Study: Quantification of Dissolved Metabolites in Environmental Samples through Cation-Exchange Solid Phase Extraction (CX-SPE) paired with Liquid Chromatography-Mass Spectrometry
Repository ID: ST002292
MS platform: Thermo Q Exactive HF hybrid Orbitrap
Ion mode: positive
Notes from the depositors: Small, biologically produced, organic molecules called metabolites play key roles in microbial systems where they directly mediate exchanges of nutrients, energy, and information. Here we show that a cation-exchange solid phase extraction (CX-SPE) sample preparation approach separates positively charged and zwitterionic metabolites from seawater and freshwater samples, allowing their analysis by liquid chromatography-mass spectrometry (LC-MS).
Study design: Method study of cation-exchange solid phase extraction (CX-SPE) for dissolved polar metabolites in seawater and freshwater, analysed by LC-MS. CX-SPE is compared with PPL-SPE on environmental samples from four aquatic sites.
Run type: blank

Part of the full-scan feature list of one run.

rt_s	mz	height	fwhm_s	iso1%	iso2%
1096	281.983	2.4e4	74	-	-
1096	352.972	1.7e4	9	-	-
1096	337.939	1.7e4	46	-	-
1096	230.065	1.6e4	61	-	-
1096	257.150	1.5e4	5	-	-
1096	137.082	1.5e4	22	-	-
1099	538.840	5.0e4	268	-	-
1099	312.945	1.6e4	11	-	-
1100	297.926	1.7e4	33	-	-
1101	142.086	1.7e4	16	-	-
1101	115.051	1.6e4	98	-	-
1103	87.092	9.8e4	14	-	-
1104	348.962	1.6e4	18	-	-
1104	690.797	1.6e4	34	-	-
1104	88.022	1.5e4	23	-	-
1105	317.935	1.5e4	37	-	-
1105	144.077	1.4e4	32	-	-
1106	300.898	1.9e4	198	-	-
1106	382.885	1.7e4	25	-	-
1107	405.200	1.7e4	78	-	-
1108	156.975	1.8e4	85	-	-
1108	359.921	1.6e4	48	-	-
1108	256.996	1.5e4	8	-	-
1109	207.018	2.0e4	188	-	-
1111	121.019	2.8e4	32	-	-
1112	96.064	1.8e4	124	-	-
1112	293.934	1.7e4	47	-	-
1115	422.865	3.0e4	292	-	-
1115	97.051	2.1e4	19	-	-
1115	245.020	1.8e4	31	-	-
1115	461.897	1.8e4	7	-	-
1115	122.060	1.7e4	8	-	-
1115	406.888	1.6e4	30	-	-
1115	227.117	1.6e4	49	-	-
1116	112.062	6.8e4	13	-	-
1116	120.056	3.5e4	16	-	-
1116	107.061	3.1e4	16	-	-
1116	70.041	2.5e4	20	-	-
1116	193.134	1.5e4	10	-	-
1119	291.095	1.6e4	47	-	-
1119	76.076	1.5e4	24	-	-
1120	151.097	1.8e4	55	-	-
1120	206.943	1.8e4	128	-	-
1121	121.019	3.1e4	12	-	-
1121	109.102	1.6e4	27	-	-
1121	560.822	1.5e4	13	-	-
1122	656.809	1.5e4	15	-	-
1125	343.296	1.9e4	108	-	-
1125	186.046	1.9e4	38	-	-
1125	148.112	1.7e4	22	-	-
1125	180.160	1.6e4	182	-	-
1125	134.118	1.6e4	43	-	-
1125	84.012	1.5e4	19	-	-
1126	138.091	1.1e5	943	-	-
1126	556.795	1.8e4	40	-	-
1126	288.290	1.8e4	25	-	-
1129	453.873	2.1e4	111	-	-
1129	101.035	1.7e4	83	-	-
1129	157.029	1.7e4	56	-	-
1129	163.075	1.6e4	49	-	-
1129	230.140	1.5e4	35	-	-
1130	250.994	5.0e4	309	-	-
1130	440.875	2.4e4	67	-	-
1130	474.268	2.0e4	19	-	-
1130	262.939	1.9e4	67	-	-
1130	151.087	1.7e4	23	-	-
1130	143.082	1.6e4	13	-	-
1130	151.097	1.5e4	7	-	-
1130	256.996	1.4e4	81	-	-
1132	180.990	2.1e4	301	-	-
1132	477.873	1.7e4	65	-	-
1132	142.123	1.6e4	20	-	-
1132	115.051	1.6e4	9	-	-
1132	275.994	1.6e4	32	-	-
1132	412.390	1.6e4	9	-	-
1133	254.064	3.9e4	267	-	-
1133	270.129	1.9e4	32	-	-
1133	117.103	1.7e4	88	-	-
1133	365.207	1.7e4	12	-	-
1133	551.841	1.7e4	19	-	-
1133	135.067	1.5e4	31	-	-
1133	170.118	1.4e4	68	-	-
1134	554.816	2.7e4	72	-	-
1134	257.150	1.8e4	49	-	-
1135	370.963	1.8e4	121	-	-
1135	175.998	1.6e4	19	-	-
1135	135.102	1.4e4	12	-	-
1136	148.061	2.8e4	39	-	-
1136	121.019	2.5e4	13	-	-
1136	285.229	1.7e4	67	-	-
1136	227.120	1.6e4	71	-	-
1137	362.898	4.9e4	268	-	-
1137	120.972	2.2e4	393	-	-
1137	221.030	2.0e4	19	-	-
1137	198.149	1.8e4	69	-	-
1137	160.004	1.6e4	13	-	-
1138	144.077	1.7e4	56	-	-
1139	246.243	1.5e4	33	-	-
1140	115.051	1.5e4	37	-	-
1140	97.065	1.4e4	35	-	-
1142	495.884	2.1e4	82	-	-
1142	89.060	1.7e4	21	-	-
1142	152.047	1.5e4	25	-	-
1145	526.834	1.7e4	53	-	-
1146	217.007	1.7e4	7	-	-
1150	94.546	1.6e4	18	-	-
1151	99.092	1.9e4	56	-	-
1151	60.987	1.6e4	53	-	-
1151	231.134	1.6e4	25	-	-
1152	142.086	1.8e4	11	-	-
1152	284.921	1.7e4	120	-	-
1154	335.945	4.1e4	377	-	-
1154	417.906	1.5e4	9	-	-
1155	299.957	2.0e4	339	-	-
1155	95.044	1.7e4	56	-	-
1157	393.948	2.4e4	260	-	-
1157	337.939	2.0e4	139	-	-
1157	128.082	2.0e4	58	-	-
1157	151.097	1.7e4	43	-	-
1157	382.885	1.7e4	37	-	-
1157	148.112	1.6e4	15	-	-
1157	61.068	4.1e4	364	-	-
1159	107.061	1.7e4	38	-	-
1161	121.019	3.0e4	20	-	-
1161	163.054	2.0e4	41	-	-
1161	495.884	1.7e4	19	-	-
1161	406.888	1.7e4	10	-	-
1165	91.095	1.8e4	117	-	-
1166	137.082	1.5e4	28	-	-
1167	136.062	1.4e4	6	-	-
1168	405.200	1.8e4	25	-	-
1168	498.847	1.6e4	23	-	-
1169	296.046	1.7e4	15	-	-
1169	217.007	1.5e4	33	-	-
1169	231.134	1.5e4	6	-	-
1170	221.030	1.6e4	6	-	-
1170	178.058	1.6e4	25	-	-
1170	240.931	1.5e4	27	-	-
1170	143.082	1.4e4	30	-	-
1171	76.076	1.7e4	69	-	-
1173	275.994	1.7e4	11	-	-
1173	230.065	1.6e4	74	-	-
1173	382.885	1.5e4	17	-	-
1174	222.016	3.2e4	260	-	-
1174	442.864	1.9e4	16	-	-
1174	453.873	1.9e4	17	-	-
1175	301.958	2.1e4	303	-	-
1175	556.796	1.8e4	23	-	-
1176	176.140	1.9e4	87	-	-
1176	226.122	1.8e4	38	-	-
1176	181.987	1.6e4	80	-	-
1176	96.081	1.5e4	16	-	-
1176	84.012	1.5e4	15	-	-
1177	474.269	1.6e4	49	-	-
1178	256.934	2.0e4	272	-	-
1179	340.916	4.3e4	266	-	-
1179	115.051	1.9e4	61	-	-
1179	285.229	1.7e4	16	-	-
1179	690.796	1.7e4	26	-	-
1179	317.935	1.5e4	19	-	-
1179	175.981	1.5e4	7	-	-
1180	275.978	5.0e4	359	-	-
1182	198.013	3.7e4	27	-	-
1182	136.062	1.5e4	6	-	-
1182	219.995	1.4e4	50	-	-
1183	164.128	1.8e4	33	-	-
1184	142.123	1.6e4	13	-	-
1184	120.037	1.5e4	26	-	-
1185	440.875	1.9e4	8	-	-
1185	142.086	1.8e4	51	-	-
1185	175.998	1.6e4	14	-	-
1188	281.971	1.5e4	15	-	-
1189	516.858	2.2e4	129	-	-
1190	136.062	1.7e4	23	-	-
1190	257.150	1.5e4	33	-	-
1190	143.082	1.4e4	28	-	-
1191	281.984	2.1e4	95	-	-
1192	596.788	1.6e4	9	-	-
1194	121.966	2.4e4	259	-	-
1194	258.967	1.7e4	28	-	-
1194	477.873	1.6e4	30	-	-
1195	284.921	1.7e4	38	-	-
1196	121.019	4.0e4	12	-	-
1196	221.030	1.9e4	17	-	-
1197	102.022	1.5e4	7	-	-
1198	198.013	4.1e4	16	-	-
1199	560.822	1.7e4	17	-	-
1199	217.007	1.6e4	8	-	-
1199	231.134	1.6e4	25	-	-
1199	126.092	1.5e4	35	-	-
1199	139.050	1.5e4	11	-	-
1199	70.041	1.5e4	28	-	-
1200	96.958	1.7e4	9	-	-
1200	810.743	1.5e4	18	-	-
1200	235.965	1.4e4	9	-	-
1202	156.975	2.6e4	134	-	-
1202	353.917	1.6e4	22	-	-
1202	115.123	1.6e4	35	-	-
1204	202.180	2.0e4	501	-	-
1204	104.107	1.6e4	8	-	-
